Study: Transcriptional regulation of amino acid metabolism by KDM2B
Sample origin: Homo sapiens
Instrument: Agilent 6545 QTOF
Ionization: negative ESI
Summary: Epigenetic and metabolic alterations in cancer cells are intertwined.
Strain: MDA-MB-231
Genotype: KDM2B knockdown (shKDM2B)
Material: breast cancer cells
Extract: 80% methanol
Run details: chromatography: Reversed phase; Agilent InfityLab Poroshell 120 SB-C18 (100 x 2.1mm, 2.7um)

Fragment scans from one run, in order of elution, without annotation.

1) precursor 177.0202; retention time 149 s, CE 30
57.9968; 1% | 58.9931; 1% | 70.9437; 3% | 75.0068; 1% | 78.9575; 93% | 92.9947; 2% | 100.0079; 13% | 101.0037; 100% | 113.0008; 3% | 119.0153; 2% | 131.0151; 7% | 133.0295; 14% | 134.0261; 2% | 141.8673; 1% | 146.0259; 27% | 146.9610; 1% | 158.9248; 31% | 174.0091; 3% | 175.0039; 18%

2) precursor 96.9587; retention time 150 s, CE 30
78.9574; 100% | 79.9557; 3% | 96.9584; 57%

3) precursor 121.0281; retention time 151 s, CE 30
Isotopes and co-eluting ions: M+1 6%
58.9931; 6% | 70.5863; 10% | 97.7227; 5% | 101.8183; 3% | 121.0281; 100%

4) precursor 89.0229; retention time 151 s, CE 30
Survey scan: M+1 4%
60.9916; 2% | 71.0123; 4% | 72.9917; 2% | 87.0075; 1% | 89.0233; 100%

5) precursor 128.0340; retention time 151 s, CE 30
50.7250; 12% | 71.4016; 24% | 108.4286; 13% | 126.5268; 14% | 128.0345; 100%

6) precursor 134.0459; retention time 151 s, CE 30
72.9036; 6% | 75.0075; 21% | 81.9979; 6% | 94.0602; 6% | 107.0350; 10% | 134.0466; 100%

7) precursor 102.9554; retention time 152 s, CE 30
57.0329; 63% | 58.9931; 100% | 62.0548; 58% | 72.0857; 63% | 73.0277; 89%

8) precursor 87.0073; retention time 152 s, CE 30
54.9417; 18% | 55.6023; 18% | 57.1876; 18% | 62.1713; 17% | 62.5914; 17% | 74.6526; 16% | 87.0076; 100%

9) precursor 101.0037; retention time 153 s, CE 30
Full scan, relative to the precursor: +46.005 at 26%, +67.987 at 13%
61.3979; 5% | 72.1444; 6% | 75.9303; 5% | 101.0036; 100%

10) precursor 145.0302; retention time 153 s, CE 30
87.0243; 26% | 101.0036; 16% | 113.8383; 5% | 145.0299; 100%

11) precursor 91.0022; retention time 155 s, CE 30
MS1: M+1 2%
57.9127; 79% | 71.6333; 100% | 73.2134; 84% | 76.8773; 69%

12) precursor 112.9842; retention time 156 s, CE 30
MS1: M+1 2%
68.9943; 100% | 69.9977; 1% | 112.9837; 5%

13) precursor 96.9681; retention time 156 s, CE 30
78.9574; 100% | 79.9557; 2%

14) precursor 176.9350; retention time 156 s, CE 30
72.9917; 1% | 78.9575; 82% | 92.9939; 3% | 100.0069; 14% | 101.0037; 100% | 103.0008; 1% | 113.0008; 3% | 116.9982; 1% | 131.0138; 6% | 132.0338; 3% | 133.0296; 17% | 134.0247; 2% | 141.8673; 3% | 146.0259; 34% | 147.0083; 1% | 158.9248; 29% | 174.0070; 3% | 175.0038; 20% | 176.9346; 48%

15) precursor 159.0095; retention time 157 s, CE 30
61.9867; 2% | 62.9874; 1% | 65.9454; 1% | 69.0329; 1% | 71.0731; 1% | 72.9036; 1% | 75.0075; 1% | 97.0645; 2% | 100.0069; 5% | 101.0037; 18% | 114.9875; 2% | 130.9826; 5% | 131.9821; 1% | 159.0103; 100%

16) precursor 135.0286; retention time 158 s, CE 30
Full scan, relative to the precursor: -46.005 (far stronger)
53.0627; 43% | 75.0075; 54% | 107.0350; 100% | 110.8967; 48% | 117.0751; 45% | 135.0281; 57%

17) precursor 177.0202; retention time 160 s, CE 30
78.9574; 92% | 87.0244; 1% | 92.9947; 3% | 100.0078; 13% | 101.0036; 100% | 113.0008; 4% | 131.0154; 6% | 132.0338; 2% | 133.0295; 16% | 134.0247; 2% | 141.8669; 7% | 146.0258; 30% | 147.0286; 2% | 158.9247; 36% | 174.0091; 4% | 175.0040; 21%

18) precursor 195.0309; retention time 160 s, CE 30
61.0087; 1% | 89.0033; 3% | 96.9684; 2% | 116.9982; 1% | 130.9910; 3% | 158.8450; 2% | 160.8404; 100% | 190.9991; 1%

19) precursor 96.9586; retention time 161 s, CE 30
78.9574; 100% | 79.9557; 3% | 96.9584; 61%

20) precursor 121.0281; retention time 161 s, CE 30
65.0012; 3% | 67.6193; 3% | 72.5553; 4% | 85.2816; 2% | 121.0281; 100%

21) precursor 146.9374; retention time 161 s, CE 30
53.9777; 70% | 72.9036; 73% | 77.3500; 68% | 77.7178; 75% | 91.1802; 65% | 102.9473; 100% | 124.7965; 71%

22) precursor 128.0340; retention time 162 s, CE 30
52.2899; 16% | 53.4709; 13% | 55.5426; 14% | 69.5229; 15% | 71.3993; 30% | 78.9641; 16% | 106.2412; 16% | 128.0344; 100%

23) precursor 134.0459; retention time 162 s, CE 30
75.0075; 11% | 107.0350; 14% | 118.0909; 5% | 124.8971; 5% | 134.0464; 100%

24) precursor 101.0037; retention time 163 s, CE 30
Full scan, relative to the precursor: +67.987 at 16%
70.0699; 26% | 78.0248; 6% | 93.0858; 6% | 101.0036; 100%

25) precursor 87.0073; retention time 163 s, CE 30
71.5385; 21% | 75.4692; 14% | 87.0075; 100%

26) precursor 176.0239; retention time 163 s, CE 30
59.0125; 3% | 71.0123; 5% | 72.9917; 5% | 75.0075; 4% | 78.9575; 68% | 92.9939; 2% | 100.0078; 27% | 101.0037; 100% | 117.0354; 2% | 118.9648; 3% | 131.0137; 7% | 132.0338; 4% | 133.0295; 11% | 145.0285; 7% | 146.0260; 61% | 146.9593; 25% | 147.9631; 2% | 158.9248; 23% | 174.0091; 4%

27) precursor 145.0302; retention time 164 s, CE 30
56.0331; 5% | 87.0247; 25% | 101.0036; 22% | 145.0303; 100%

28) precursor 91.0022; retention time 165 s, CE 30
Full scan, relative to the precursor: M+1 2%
56.1714; 42% | 71.6155; 100% | 80.3306; 47%

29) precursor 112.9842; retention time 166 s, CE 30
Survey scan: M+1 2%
68.9943; 100% | 69.9977; 1% | 112.9840; 6%

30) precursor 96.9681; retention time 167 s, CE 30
71.8841; 1% | 78.9574; 100% | 79.9556; 3%

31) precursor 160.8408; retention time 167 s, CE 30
70.9885; 2% | 72.9917; 3% | 75.0075; 3% | 85.0282; 3% | 87.0067; 4% | 89.9030; 2% | 99.0434; 5% | 100.0071; 14% | 101.0037; 58% | 116.9994; 7% | 125.8719; 3% | 141.8673; 3% | 157.8622; 3% | 158.8431; 5% | 160.8404; 100%

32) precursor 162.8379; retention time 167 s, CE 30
69.0868; 2% | 72.9036; 3% | 79.9984; 2% | 86.0085; 3% | 87.0055; 11% | 101.0036; 4% | 117.9985; 3% | 118.9909; 17% | 125.8719; 4% | 133.0295; 2% | 157.8622; 6% | 160.8404; 3% | 161.0243; 2% | 162.8381; 100%

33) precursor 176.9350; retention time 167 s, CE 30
75.0075; 1% | 78.9574; 66% | 88.0569; 1% | 90.9321; 2% | 92.9947; 2% | 100.0077; 13% | 101.0036; 100% | 102.0076; 2% | 113.0008; 3% | 131.0151; 6% | 133.0295; 14% | 134.0261; 1% | 141.8671; 9% | 146.0257; 37% | 147.0286; 1% | 158.9246; 27% | 174.0091; 3% | 175.0039; 19% | 176.9346; 37%

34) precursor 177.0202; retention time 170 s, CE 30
57.9968; 1% | 67.9268; 1% | 78.9575; 65% | 90.9321; 3% | 92.9939; 3% | 100.0069; 12% | 101.0037; 100% | 102.0066; 2% | 113.0008; 4% | 130.0181; 1% | 131.0141; 7% | 133.0295; 13% | 134.0261; 2% | 141.8676; 10% | 146.0260; 31% | 147.0286; 2% | 158.9249; 24% | 159.8773; 2% | 174.0091; 2% | 175.0040; 21%

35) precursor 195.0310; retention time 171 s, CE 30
61.0087; 2% | 75.0075; 1% | 89.0035; 5% | 92.9276; 5% | 96.9684; 2% | 116.9994; 2% | 118.8984; 2% | 130.9911; 5% | 158.8452; 3% | 160.8403; 100% | 190.9991; 2% | 193.0154; 1%

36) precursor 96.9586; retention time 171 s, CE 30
70.8978; 2% | 78.9574; 100% | 79.9558; 4% | 96.9584; 69%

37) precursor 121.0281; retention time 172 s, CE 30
54.8141; 3% | 69.7329; 3% | 72.5524; 3% | 121.0281; 100%

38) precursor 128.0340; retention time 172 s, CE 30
53.9401; 22% | 71.0606; 70% | 128.0345; 100%

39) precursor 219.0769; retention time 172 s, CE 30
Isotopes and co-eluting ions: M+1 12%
87.9238; 5% | 101.0036; 4% | 103.9191; 6% | 112.9837; 3% | 116.9982; 2% | 129.8664; 3% | 131.0138; 3% | 155.8646; 2% | 157.0769; 100% | 158.0788; 7% | 161.8571; 3% | 175.0875; 5% | 183.8787; 3% | 201.0674; 6% | 201.8702; 2% | 217.0027; 2% | 219.0763; 18%

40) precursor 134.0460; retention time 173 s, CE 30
51.5182; 5% | 64.5286; 5% | 71.1675; 4% | 71.8604; 8% | 75.0075; 5% | 75.1556; 4% | 80.3792; 4% | 98.5897; 4% | 107.0350; 11% | 134.0468; 100%
